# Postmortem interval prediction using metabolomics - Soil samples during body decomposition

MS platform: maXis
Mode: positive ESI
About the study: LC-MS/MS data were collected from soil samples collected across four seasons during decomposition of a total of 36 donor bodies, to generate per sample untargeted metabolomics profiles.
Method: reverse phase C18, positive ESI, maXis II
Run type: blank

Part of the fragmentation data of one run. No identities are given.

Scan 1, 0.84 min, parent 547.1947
233.0741 120
234.0838 23
337.1038 999
338.1100 173
339.1032 41
339.1917 21

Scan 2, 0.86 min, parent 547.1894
233.0779 148
234.0703 24
234.0859 32
337.1028 999
338.0390 23
338.1079 177
365.1463 22

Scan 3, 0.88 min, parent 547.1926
233.0503 69
233.0801 162
337.0229 27
337.1034 999
338.1057 210
339.1067 42

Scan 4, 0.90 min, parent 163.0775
105.0338 157
117.0760 88
120.8591 31
121.9960 79
163.0794 999

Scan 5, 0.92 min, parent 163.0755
105.0375 285
163.0779 999

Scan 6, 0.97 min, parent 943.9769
158.2054 21
453.8904 81
480.4828 77
509.8792 94
517.0305 108
517.1943 25
545.9716 85
546.2504 85
547.2505 68
566.9165 79
626.1780 117
629.0142 59
657.9661 36
658.6956 70
659.4259 42
665.1107 45
769.9507 43
901.9653 30
941.4910 108
941.8787 87
943.9897 999

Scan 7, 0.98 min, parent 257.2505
101.0485 168
117.0941 269
170.9764 178
199.0910 96
214.0885 221
233.0485 216
238.1991 322
241.1420 250
255.2374 264
257.2492 999

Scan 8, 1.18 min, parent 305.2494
105.0347 576
145.0764 999
145.1227 270
145.1512 165
197.0120 447
253.2090 353
257.1107 517
257.1394 517
282.9527 458
303.1969 435
303.2206 353

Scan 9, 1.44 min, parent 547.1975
233.0762 147
337.1036 999
337.1820 24
338.1130 205
339.1152 29

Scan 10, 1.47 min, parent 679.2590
243.0996 22
337.0379 45
337.1067 448
338.1096 101
365.1368 999
366.1351 175
367.1411 37
368.1487 22

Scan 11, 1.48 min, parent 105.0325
105.0215 323
105.0378 999
105.0647 145

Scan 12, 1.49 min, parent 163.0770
106.0333 161
163.0755 999

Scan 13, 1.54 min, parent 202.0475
178.9630 171
202.0492 999

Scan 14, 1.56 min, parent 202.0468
132.0927 110
202.0472 999

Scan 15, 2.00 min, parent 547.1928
233.0811 107
234.0732 22
337.1030 999
338.0628 44
338.1053 248
339.0975 25

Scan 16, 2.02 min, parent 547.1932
233.0801 194
336.9776 20
337.0269 43
337.1032 999
338.1094 175
339.0976 26

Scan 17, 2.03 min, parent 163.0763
105.0373 999
105.3519 180
126.5065 336
128.5269 270
139.7891 237

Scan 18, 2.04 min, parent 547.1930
233.0764 174
337.1031 999
338.1012 171

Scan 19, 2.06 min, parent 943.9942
223.8808 82
322.2243 60
333.1450 86
340.2193 58
451.9388 61
453.9398 53
458.1475 68
480.4654 75
516.9973 50
545.9337 80
633.3149 71
680.9187 53
704.9656 69
733.9215 60
767.3322 47
783.1837 83
789.9626 107
801.8516 83
816.8586 82
901.8770 49
932.8015 53
943.9951 999

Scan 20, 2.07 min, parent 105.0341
105.0325 999
105.0669 202

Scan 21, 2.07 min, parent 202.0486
109.1031 149
117.0751 95
169.0531 146
185.1245 107
202.0485 999

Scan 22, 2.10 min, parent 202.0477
91.0574 161
141.0576 75
167.1193 39
202.0464 999

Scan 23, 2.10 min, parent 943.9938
233.0632 492
269.9308 814
337.1004 722
368.9808 430
455.1143 707
505.0466 753
510.8681 799
520.3202 415
565.8021 907
577.1243 523
590.8546 553
663.3621 645
677.9802 615
688.8779 999
704.8320 676
713.9130 738
718.1169 523
718.5032 492
743.4464 661
761.4794 753
783.5851 384
904.9983 722

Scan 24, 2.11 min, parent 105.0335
105.0323 999
105.0736 161
105.1376 36

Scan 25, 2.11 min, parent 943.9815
207.0241 454
233.0861 545
327.9601 441
337.1005 740
433.9245 493
480.9950 895
545.9653 921
546.9403 389
594.2364 441
597.1976 532
604.2030 584
664.3499 454
677.9596 480
731.0628 766
739.5171 428
865.6141 519
883.1150 441
901.9407 415
902.0199 999
902.9773 246
939.3864 337
941.4954 545

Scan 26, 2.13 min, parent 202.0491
85.1064 81
89.0575 118
134.9814 104
135.0715 79
183.1337 81
187.1301 107
197.0074 60
202.0467 999

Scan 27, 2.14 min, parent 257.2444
85.1066 341
105.0319 223
135.1091 252
163.0513 227
163.0746 248
164.0460 142
211.1335 235
214.1978 93
215.1222 296
238.2162 268
239.0867 199
240.2279 134
241.2104 248
253.0717 211
257.2440 999

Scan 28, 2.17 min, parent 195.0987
97.1022 999

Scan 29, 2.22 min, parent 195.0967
105.0361 146
133.0784 207
155.0682 325
160.0021 292
171.0991 306
177.0809 283
190.0331 283
190.9921 184
195.0963 999

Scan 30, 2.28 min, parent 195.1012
107.0805 279
125.0537 266
171.1154 196
172.9790 205
177.0638 297
177.1098 175
179.0694 183
195.1046 999
